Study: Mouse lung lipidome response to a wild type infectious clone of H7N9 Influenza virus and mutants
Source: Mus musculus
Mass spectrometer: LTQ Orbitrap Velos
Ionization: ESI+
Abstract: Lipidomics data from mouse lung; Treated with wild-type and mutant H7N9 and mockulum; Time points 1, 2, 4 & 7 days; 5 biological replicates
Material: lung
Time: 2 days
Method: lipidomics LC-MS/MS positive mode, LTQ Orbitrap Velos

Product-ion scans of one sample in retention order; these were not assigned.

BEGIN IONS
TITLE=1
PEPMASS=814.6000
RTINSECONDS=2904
184.080 3
627.640 7
628.754 15
629.592 100
630.294 5
631.402 1
642.694 1
672.616 2
673.590 11
716.635 1
755.475 6
756.620 4
796.627 2
END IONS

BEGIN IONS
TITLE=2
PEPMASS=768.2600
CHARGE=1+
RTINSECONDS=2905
183.944 42
405.313 13
551.491 100
552.467 5
583.572 6
599.413 5
626.681 5
627.538 70
643.504 7
669.483 14
670.534 23
705.564 5
708.481 32
709.463 57
723.456 8
749.747 10
750.536 46
751.574 9
END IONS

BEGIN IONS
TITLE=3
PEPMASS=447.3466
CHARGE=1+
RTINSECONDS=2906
85.114 16
99.061 12
141.043 66
148.991 5
289.042 100
289.966 1
307.129 28
429.451 1
431.035 23
END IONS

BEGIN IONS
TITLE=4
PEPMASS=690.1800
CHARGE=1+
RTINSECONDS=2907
125.002 2
184.073 100
185.077 5
223.063 3
224.063 2
225.057 5
281.053 2
283.049 3
287.006 4
300.061 2
301.057 4
349.321 1
355.066 2
356.069 2
357.066 14
358.065 4
359.066 5
361.023 2
END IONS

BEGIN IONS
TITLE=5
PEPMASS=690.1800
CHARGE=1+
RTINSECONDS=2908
183.967 94
184.984 8
355.021 28
356.083 26
357.026 74
357.993 35
359.097 38
371.123 27
372.115 38
373.071 100
374.106 45
375.052 65
548.446 9
549.558 16
627.479 5
671.587 10
672.466 17
673.269 15
END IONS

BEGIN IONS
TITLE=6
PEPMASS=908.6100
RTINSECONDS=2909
258.067 5
282.959 14
341.176 3
355.162 3
429.092 4
430.146 3
603.582 100
610.590 3
627.631 5
648.615 3
649.527 46
650.355 2
651.593 10
807.608 6
848.688 3
863.646 4
890.710 10
891.626 3
END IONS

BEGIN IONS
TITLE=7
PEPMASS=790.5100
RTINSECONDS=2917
184.006 3
604.598 2
605.626 60
606.544 1
647.600 7
648.648 14
649.575 100
650.240 3
772.757 2
END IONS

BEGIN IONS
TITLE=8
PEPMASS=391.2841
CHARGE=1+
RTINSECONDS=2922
113.081 36
148.975 100
166.978 22
233.086 2
261.026 25
279.114 98
289.242 1
328.295 1
346.262 2
373.298 8
374.250 1
END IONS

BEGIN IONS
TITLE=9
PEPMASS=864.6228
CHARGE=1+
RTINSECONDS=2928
183.964 28
355.119 9
563.031 9
568.397 18
577.415 9
679.573 100
681.595 7
723.660 10
777.655 7
779.656 49
783.818 7
801.339 25
804.638 10
805.587 15
806.661 42
832.636 9
846.759 46
847.672 7
END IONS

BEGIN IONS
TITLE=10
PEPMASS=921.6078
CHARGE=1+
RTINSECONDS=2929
96.081 1
163.112 1
219.174 21
311.237 4
316.129 1
338.248 6
411.203 3
429.214 1
467.265 73
485.276 7
685.433 9
703.442 20
865.549 2
903.600 3
921.609 100
END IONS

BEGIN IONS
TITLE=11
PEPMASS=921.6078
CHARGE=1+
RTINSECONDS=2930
310.242 1
338.239 5
411.191 3
467.318 100
468.303 2
485.276 1
685.486 20
703.483 15
865.621 4
903.674 8
END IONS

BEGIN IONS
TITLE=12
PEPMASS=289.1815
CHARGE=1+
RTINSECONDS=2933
106.112 20
107.071 14
145.067 5
160.987 5
215.128 5
219.183 11
229.124 14
230.120 6
232.261 7
235.904 5
243.130 8
244.196 7
245.227 21
247.265 6
253.836 6
271.226 100
272.204 27
272.916 5
END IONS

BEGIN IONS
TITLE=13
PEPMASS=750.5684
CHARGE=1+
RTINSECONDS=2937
183.995 100
359.198 1
362.217 4
364.228 2
390.241 2
392.368 3
496.382 7
497.396 4
498.360 6
607.583 2
609.493 65
610.243 2
647.473 2
687.588 4
691.543 2
705.687 3
732.564 55
733.398 2
END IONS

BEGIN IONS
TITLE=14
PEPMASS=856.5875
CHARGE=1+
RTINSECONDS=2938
184.009 100
184.983 2
385.343 2
472.392 2
526.432 2
544.375 2
552.126 2
612.646 2
628.763 2
671.537 93
672.375 2
673.730 2
758.601 1
769.550 65
770.782 2
798.595 4
824.581 2
838.637 10
END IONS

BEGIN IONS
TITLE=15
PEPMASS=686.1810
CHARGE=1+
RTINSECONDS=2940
149.045 4
184.073 6
207.032 2
221.084 1
223.063 51
225.043 19
267.000 3
281.051 39
285.010 20
297.082 6
299.062 48
341.018 9
355.070 100
357.070 1
359.028 14
361.026 2
371.101 2
429.088 16
END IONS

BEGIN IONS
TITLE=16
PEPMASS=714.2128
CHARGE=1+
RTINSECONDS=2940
121.101 6
137.130 6
178.794 7
179.183 6
184.073 43
223.063 12
275.806 7
299.060 8
355.069 56
392.779 6
404.740 5
429.088 9
538.785 6
573.487 100
580.903 5
650.486 6
END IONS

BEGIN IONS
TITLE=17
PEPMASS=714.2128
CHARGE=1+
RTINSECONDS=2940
184.074 2
267.001 3
280.973 4
297.050 2
355.008 74
356.070 2
371.027 68
371.661 3
373.094 3
429.016 8
445.200 3
447.144 2
573.511 100
574.402 2
655.521 4
669.213 1
696.612 3
END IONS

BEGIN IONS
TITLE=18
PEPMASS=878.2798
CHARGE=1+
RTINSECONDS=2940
146.982 19
184.073 100
223.064 8
265.075 8
281.052 10
285.010 9
299.062 18
305.980 44
341.019 10
355.070 59
359.029 22
369.688 7
474.214 8
695.498 23
753.651 8
791.456 12
831.037 7
833.845 7
END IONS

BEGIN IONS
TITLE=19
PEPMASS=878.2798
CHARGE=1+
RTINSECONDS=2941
223.075 3
266.939 11
280.981 24
297.016 4
341.073 12
355.047 100
355.975 2
371.067 35
429.065 28
445.082 33
503.097 28
519.142 8
577.063 15
593.214 3
815.135 56
818.506 2
819.501 9
860.509 3
END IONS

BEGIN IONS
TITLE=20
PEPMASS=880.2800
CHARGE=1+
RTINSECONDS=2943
281.070 29
282.143 20
283.046 15
355.071 100
356.060 60
357.073 71
371.078 23
373.062 24
429.147 18
431.134 16
445.264 26
446.242 19
503.174 15
505.264 28
519.251 13
579.193 18
816.540 36
817.252 91
END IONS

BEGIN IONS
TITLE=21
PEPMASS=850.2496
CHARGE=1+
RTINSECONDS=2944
222.102 2
223.055 3
266.979 3
281.129 11
297.077 3
341.004 5
355.068 56
371.096 17
389.171 2
429.084 16
445.116 22
503.123 18
519.162 7
577.056 13
593.199 4
813.264 2
815.100 100
815.761 2
END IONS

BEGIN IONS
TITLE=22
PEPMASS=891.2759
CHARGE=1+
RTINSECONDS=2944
312.123 31
519.506 60
606.202 46
627.655 62
628.644 100
633.419 33
659.694 33
669.242 38
707.694 32
775.626 48
809.635 47
820.997 41
830.720 41
833.568 53
846.676 43
854.669 34
872.731 37
873.559 34
END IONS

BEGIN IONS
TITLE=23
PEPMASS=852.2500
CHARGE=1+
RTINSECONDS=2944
281.006 6
283.057 5
355.132 25
356.044 13
357.050 16
371.053 7
372.060 4
373.077 6
429.105 7
431.127 5
445.123 8
446.169 4
447.053 6
504.102 5
505.144 8
578.905 7
793.532 6
817.023 100
END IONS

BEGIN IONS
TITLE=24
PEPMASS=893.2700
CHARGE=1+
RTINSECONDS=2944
247.144 16
365.417 16
449.680 25
506.380 15
611.479 21
622.693 16
627.611 15
638.140 16
691.692 17
708.834 21
738.564 15
752.712 26
772.795 17
805.378 19
829.976 29
833.865 31
874.919 100
875.672 55
END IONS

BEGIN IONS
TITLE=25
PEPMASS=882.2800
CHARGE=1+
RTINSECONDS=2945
281.054 15
282.989 16
354.997 34
356.115 36
357.049 65
358.042 35
359.138 14
371.180 14
373.108 25
431.107 17
433.169 11
446.245 14
447.094 24
448.114 12
505.208 15
506.077 14
818.087 13
819.185 100
END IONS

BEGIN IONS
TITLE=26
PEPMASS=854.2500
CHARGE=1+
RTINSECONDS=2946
184.067 8
355.099 11
355.997 12
357.074 19
358.057 8
359.048 7
371.060 5
373.082 8
431.065 9
446.087 5
447.116 8
449.098 4
505.084 7
506.055 4
580.089 8
581.133 4
817.408 5
819.080 100
END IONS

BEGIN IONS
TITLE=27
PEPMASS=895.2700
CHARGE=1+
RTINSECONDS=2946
355.179 43
372.232 39
521.383 26
543.384 28
610.946 30
613.640 29
623.008 27
629.685 38
651.698 100
713.674 24
808.600 25
834.559 50
837.709 87
857.648 27
858.531 34
877.118 50
877.732 40
879.336 52
END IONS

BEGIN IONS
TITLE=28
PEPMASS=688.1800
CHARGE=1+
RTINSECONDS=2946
184.073 55
223.063 87
224.065 18
225.046 42
281.051 49
282.051 21
283.049 29
285.009 29
287.005 15
299.061 63
300.062 24
301.058 39
343.015 11
355.069 87
356.070 49
357.067 100
361.025 15
431.086 20
END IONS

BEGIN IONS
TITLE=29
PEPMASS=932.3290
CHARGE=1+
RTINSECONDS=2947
286.930 37
287.903 4
627.587 100
628.638 5
672.452 4
685.618 3
728.884 3
814.773 3
816.869 4
819.999 3
871.830 6
874.586 5
875.589 4
896.637 5
900.532 3
901.995 4
913.889 12
914.681 23
END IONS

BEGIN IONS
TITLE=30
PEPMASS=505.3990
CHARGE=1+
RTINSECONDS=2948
184.010 13
221.158 10
223.151 12
280.973 65
281.994 28
283.043 100
283.992 11
343.066 20
417.082 34
418.004 16
442.197 11
445.406 16
459.296 11
460.248 54
487.376 90
488.421 35
489.150 32
505.392 35
END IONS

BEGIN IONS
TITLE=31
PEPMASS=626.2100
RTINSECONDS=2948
100.113 7
109.102 4
184.073 18
223.064 32
264.269 38
281.051 15
285.010 19
297.081 6
299.062 19
341.016 13
355.070 100
359.029 17
371.101 12
429.088 9
477.153 5
501.413 4
502.497 18
610.931 4
END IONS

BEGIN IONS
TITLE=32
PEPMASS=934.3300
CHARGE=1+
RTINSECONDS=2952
282.968 13
287.033 42
287.943 14
378.102 16
493.443 12
600.546 11
620.812 10
629.650 88
652.617 13
674.594 100
753.817 15
775.862 11
834.513 12
874.724 20
875.708 31
915.915 57
916.617 81
917.591 14
END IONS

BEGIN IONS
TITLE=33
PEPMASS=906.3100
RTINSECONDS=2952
341.208 13
355.210 18
429.150 27
626.936 12
627.586 92
645.739 31
646.519 15
649.723 10
721.804 17
825.607 11
830.576 11
843.792 20
848.585 37
872.848 10
874.698 15
887.771 33
888.745 100
889.701 20
END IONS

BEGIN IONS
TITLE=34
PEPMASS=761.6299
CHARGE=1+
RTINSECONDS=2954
183.999 100
184.967 19
506.218 6
576.584 14
578.531 5
620.484 47
621.517 5
638.610 5
702.443 12
703.509 4
718.490 40
719.557 5
725.564 5
726.561 5
742.757 4
743.649 36
744.594 7
761.640 16
END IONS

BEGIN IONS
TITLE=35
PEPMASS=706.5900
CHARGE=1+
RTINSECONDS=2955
104.107 1
125.000 4
184.073 100
185.077 27
186.078 21
187.081 3
END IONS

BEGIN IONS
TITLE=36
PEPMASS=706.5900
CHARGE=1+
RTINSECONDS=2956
184.005 100
185.005 35
186.006 29
186.979 4
688.609 19
END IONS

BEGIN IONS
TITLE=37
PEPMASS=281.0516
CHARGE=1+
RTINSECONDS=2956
251.003 1
265.020 14
266.999 3
281.052 100
END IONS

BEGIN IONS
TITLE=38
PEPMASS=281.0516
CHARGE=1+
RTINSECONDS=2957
139.172 3
167.165 4
193.129 5
207.154 4
211.215 3
217.247 4
221.227 8
223.285 9
225.236 5
235.176 7
237.251 4
245.254 15
253.069 8
263.225 58
264.173 6
265.001 17
267.072 5
281.051 100
END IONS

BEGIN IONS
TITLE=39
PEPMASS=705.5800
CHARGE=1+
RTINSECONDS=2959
104.107 1
125.000 3
184.073 100
185.077 26
186.078 12
END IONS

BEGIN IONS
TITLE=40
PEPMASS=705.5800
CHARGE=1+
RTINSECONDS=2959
184.054 100
185.032 32
186.017 14
687.685 16
END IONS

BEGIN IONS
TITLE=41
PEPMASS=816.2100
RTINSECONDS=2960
183.994 70
355.155 15
400.369 11
416.410 10
545.387 16
546.523 10
629.691 11
630.655 22
631.715 45
674.663 59
675.667 48
756.592 22
757.637 12
758.602 15
780.645 13
797.666 64
798.763 100
799.797 14
END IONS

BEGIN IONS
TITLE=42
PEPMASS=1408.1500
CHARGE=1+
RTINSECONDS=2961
685.637 1
686.632 3
703.632 54
704.593 100
705.607 54
717.652 2
718.627 4
719.686 3
886.624 34
887.655 70
888.663 48
889.301 2
1390.238 1
END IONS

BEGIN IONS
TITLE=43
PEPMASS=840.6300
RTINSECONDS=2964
183.969 32
544.404 2
554.453 3
570.365 7
653.603 4
654.598 6
655.576 100
656.463 2
657.484 3
742.715 1
780.672 2
781.603 7
782.579 40
804.749 1
808.675 3
821.738 3
822.673 12
823.629 2
END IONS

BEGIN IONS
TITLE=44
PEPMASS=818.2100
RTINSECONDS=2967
184.004 85
383.338 6
399.478 5
400.372 26
401.399 6
402.474 9
416.467 12
418.384 16
632.725 9
633.678 21
676.599 8
757.669 5
758.722 8
759.602 16
782.761 12
799.687 57
800.735 100
801.718 10
END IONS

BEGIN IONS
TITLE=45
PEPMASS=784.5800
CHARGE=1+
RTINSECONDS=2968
183.982 100
184.962 22
185.947 9
400.392 2
503.414 1
521.389 1
643.613 4
724.650 2
725.587 3
726.647 3
765.867 3
766.737 8
END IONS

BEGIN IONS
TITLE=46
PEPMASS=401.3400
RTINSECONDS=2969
95.086 15
109.101 10
111.117 8
121.101 7
123.117 9
133.101 10
135.117 7
149.132 7
159.116 7
175.112 12
229.159 7
253.193 8
257.189 8
271.206 9
355.335 11
365.320 39
366.323 11
383.329 100
END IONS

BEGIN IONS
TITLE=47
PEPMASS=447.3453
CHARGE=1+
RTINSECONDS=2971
85.108 17
99.116 14
141.061 69
148.954 6
287.746 2
289.074 100
307.152 23
429.338 4
430.459 2
431.097 12
END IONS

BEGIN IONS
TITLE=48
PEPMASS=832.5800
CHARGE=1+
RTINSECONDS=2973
183.994 100
184.986 7
185.931 1
280.988 2
355.029 8
429.202 1
503.086 2
520.339 1
552.394 1
637.595 3
647.521 15
649.589 1
745.620 2
772.579 3
773.542 4
813.799 6
814.719 12
END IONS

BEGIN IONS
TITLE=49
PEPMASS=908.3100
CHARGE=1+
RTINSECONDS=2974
355.157 10
429.195 19
603.692 44
617.630 10
647.642 11
725.636 20
726.650 28
790.911 14
832.660 18
844.837 10
848.976 24
849.821 20
850.735 23
862.860 11
871.810 10
889.820 58
890.726 100
891.709 13
END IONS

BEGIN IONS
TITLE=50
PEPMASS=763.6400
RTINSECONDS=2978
184.027 39
185.035 5
506.272 2
577.618 7
578.638 66
580.424 3
621.564 6
622.545 100
623.555 5
704.509 10
705.640 4
719.637 2
720.552 5
721.383 4
727.664 3
734.382 3
745.639 34
746.671 6
END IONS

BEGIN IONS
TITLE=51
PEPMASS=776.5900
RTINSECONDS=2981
184.006 33
385.287 1
392.332 3
489.074 2
496.450 1
497.449 2
551.510 1
591.626 7
593.540 2
635.554 100
636.501 2
717.572 5
718.620 9
727.203 3
731.623 1
741.160 13
758.565 23
759.531 3
END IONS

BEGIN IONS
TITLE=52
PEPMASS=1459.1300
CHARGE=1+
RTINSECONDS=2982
685.562 2
703.562 55
704.197 2
717.666 3
756.550 75
757.516 2
770.580 8
859.748 3
880.704 1
886.710 2
939.627 100
940.783 2
1400.178 2
END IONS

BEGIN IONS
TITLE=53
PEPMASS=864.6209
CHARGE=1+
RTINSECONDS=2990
184.059 8
429.156 5
538.479 10
623.660 8
636.848 6
655.285 6
679.539 73
723.654 22
759.663 5
783.771 6
801.592 24
804.901 17
805.851 10
806.649 100
819.572 9
834.476 5
846.712 48
847.690 9
END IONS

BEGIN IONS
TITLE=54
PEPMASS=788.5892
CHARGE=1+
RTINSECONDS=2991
184.036 14
550.484 1
581.143 1
603.585 100
604.245 4
647.554 91
648.515 1
651.090 1
690.573 1
729.642 3
730.625 6
745.553 2
770.037 2
770.752 5
END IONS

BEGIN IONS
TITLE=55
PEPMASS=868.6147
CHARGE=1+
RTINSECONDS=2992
257.988 38
324.343 10
497.299 9
564.320 19
584.239 22
611.655 21
627.744 10
653.745 28
683.588 100
767.679 12
770.624 15
781.474 10
805.731 9
809.081 12
809.762 16
810.715 19
832.640 16
850.713 66
END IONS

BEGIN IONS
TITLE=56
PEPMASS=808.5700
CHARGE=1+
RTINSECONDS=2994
183.937 100
184.969 24
186.065 9
447.347 3
448.273 3
482.463 4
591.602 14
623.521 37
624.456 2
667.599 8
726.593 15
745.605 4
747.631 2
748.602 3
749.564 6
763.627 2
789.876 2
790.682 11
END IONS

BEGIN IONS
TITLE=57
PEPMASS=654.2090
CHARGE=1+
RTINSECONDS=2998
184.050 20
237.047 17
267.233 15
341.225 31
367.315 19
368.338 19
369.311 28
549.240 37
573.452 19
577.301 19
590.474 21
591.551 100
594.456 27
608.685 28
609.593 35
635.698 44
636.586 54
637.439 19
END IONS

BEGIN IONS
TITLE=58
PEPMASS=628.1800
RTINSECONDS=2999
203.192 4
237.093 55
238.068 21
239.069 30
269.216 6
281.049 2
311.134 5
312.122 2
313.089 7
341.314 100
342.301 26
343.329 3
357.163 2
395.426 1
565.580 2
579.219 1
610.556 4
611.293 3
END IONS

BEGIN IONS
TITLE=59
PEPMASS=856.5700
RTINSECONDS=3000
183.952 100
324.261 13
325.331 8
389.295 7
390.253 7
496.303 4
570.287 10
571.345 14
611.514 13
612.580 56
671.507 80
755.502 6
769.574 25
797.586 12
798.678 4
811.510 17
821.383 3
838.597 12
END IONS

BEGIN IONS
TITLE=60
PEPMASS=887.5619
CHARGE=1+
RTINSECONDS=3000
104.107 5
139.145 3
146.983 4
184.073 100
185.077 8
185.131 3
237.067 4
269.226 4
283.018 4
305.054 3
341.304 11
520.770 3
542.486 11
627.539 4
646.920 3
666.482 11
697.717 3
799.006 3
END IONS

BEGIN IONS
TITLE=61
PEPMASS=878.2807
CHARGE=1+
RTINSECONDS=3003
267.003 9
280.956 26
297.050 10
341.110 14
355.045 100
371.047 38
429.056 36
445.098 34
503.097 26
519.085 12
577.104 17
593.254 7
799.214 3
815.144 62
818.867 4
819.646 18
859.701 5
860.652 15
END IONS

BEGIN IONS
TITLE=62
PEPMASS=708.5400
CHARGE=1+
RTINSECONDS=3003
125.000 4
184.073 100
185.077 26
186.078 12
END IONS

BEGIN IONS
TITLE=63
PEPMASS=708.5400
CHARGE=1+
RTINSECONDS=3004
183.978 100
184.962 30
185.953 13
663.423 2
END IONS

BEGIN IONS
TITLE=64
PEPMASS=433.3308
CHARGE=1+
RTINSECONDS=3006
98.984 100
100.988 1
109.101 1
137.000 1
149.023 24
208.953 9
210.950 12
238.999 1
361.028 1
363.024 1
END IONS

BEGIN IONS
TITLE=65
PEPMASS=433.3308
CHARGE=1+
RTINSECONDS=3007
99.056 18
127.068 67
141.090 79
148.961 21
208.981 5
210.904 8
275.067 100
289.106 98
293.166 20
307.186 29
319.033 9
320.940 60
321.970 7
322.930 47
345.061 6
414.395 7
415.379 26
416.286 10
END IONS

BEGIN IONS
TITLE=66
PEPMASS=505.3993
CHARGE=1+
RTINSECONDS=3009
184.129 13
235.249 9
281.163 23
282.052 14
283.146 11
373.173 7
375.361 9
401.025 17
442.298 8
443.309 11
445.337 13
446.417 13
447.295 21
460.322 55
487.398 100
488.483 22
489.137 22
496.922 19
END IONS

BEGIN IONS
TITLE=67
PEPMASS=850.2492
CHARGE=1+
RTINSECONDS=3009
184.129 5
266.939 6
281.128 10
341.057 8
355.077 63
371.018 22
429.131 16
445.075 21
503.146 18
512.311 11
519.158 11
577.055 12
665.627 9
791.553 6
799.069 6
815.075 100
831.848 6
832.711 15
END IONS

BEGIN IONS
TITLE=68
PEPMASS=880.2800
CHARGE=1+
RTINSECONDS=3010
281.080 17
355.108 79
356.063 25
357.107 100
371.092 22
372.087 21
445.224 33
447.227 31
503.205 19
505.368 44
579.246 19
635.585 23
636.594 29
793.603 41
816.410 23
817.332 82
820.625 42
862.766 21
END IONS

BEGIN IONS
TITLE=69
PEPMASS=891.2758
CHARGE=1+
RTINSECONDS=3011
591.593 8
625.634 5
626.529 5
706.621 26
707.664 100
708.694 15
728.524 40
729.683 19
779.735 5
801.673 5
803.499 6
804.586 8
809.510 6
827.907 6
831.562 10
832.679 6
872.679 13
873.563 15
END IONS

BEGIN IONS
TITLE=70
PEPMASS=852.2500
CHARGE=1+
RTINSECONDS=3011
184.167 8
355.112 28
356.140 19
357.098 28
429.152 8
431.220 9
445.203 14
447.230 17
503.232 11
505.184 15
579.103 11
667.726 8
793.545 14
807.584 11
815.843 7
816.696 27
817.330 100
834.722 11
END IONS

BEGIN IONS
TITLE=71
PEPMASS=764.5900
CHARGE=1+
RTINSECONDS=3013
91.054 2
93.070 2
95.086 4
107.086 2
109.101 1
119.085 2
121.102 2
125.000 3
131.086 1
133.101 2
135.117 1
184.073 100
185.077 11
337.273 3
338.277 4
339.289 4
340.291 3
624.506 19
END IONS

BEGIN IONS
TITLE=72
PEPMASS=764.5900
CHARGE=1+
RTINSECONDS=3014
184.007 8
623.667 10
624.554 100
625.520 2
706.603 2
707.595 19
720.666 1
747.648 2
END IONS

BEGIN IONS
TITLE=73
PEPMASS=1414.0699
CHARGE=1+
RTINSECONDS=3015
706.604 59
707.604 100
708.583 57
720.592 7
721.645 17
722.613 9
792.715 1
793.746 1
889.684 2
890.654 6
891.757 4
1355.123 5
END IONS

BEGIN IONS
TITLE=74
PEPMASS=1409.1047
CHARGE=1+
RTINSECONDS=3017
685.656 3
686.598 2
703.571 60
704.586 67
705.627 2
706.585 70
707.583 70
717.643 2
718.615 4
720.575 8
721.595 8
791.713 1
887.593 2
889.621 86
890.617 100
891.811 2
1351.136 3
1392.238 2
END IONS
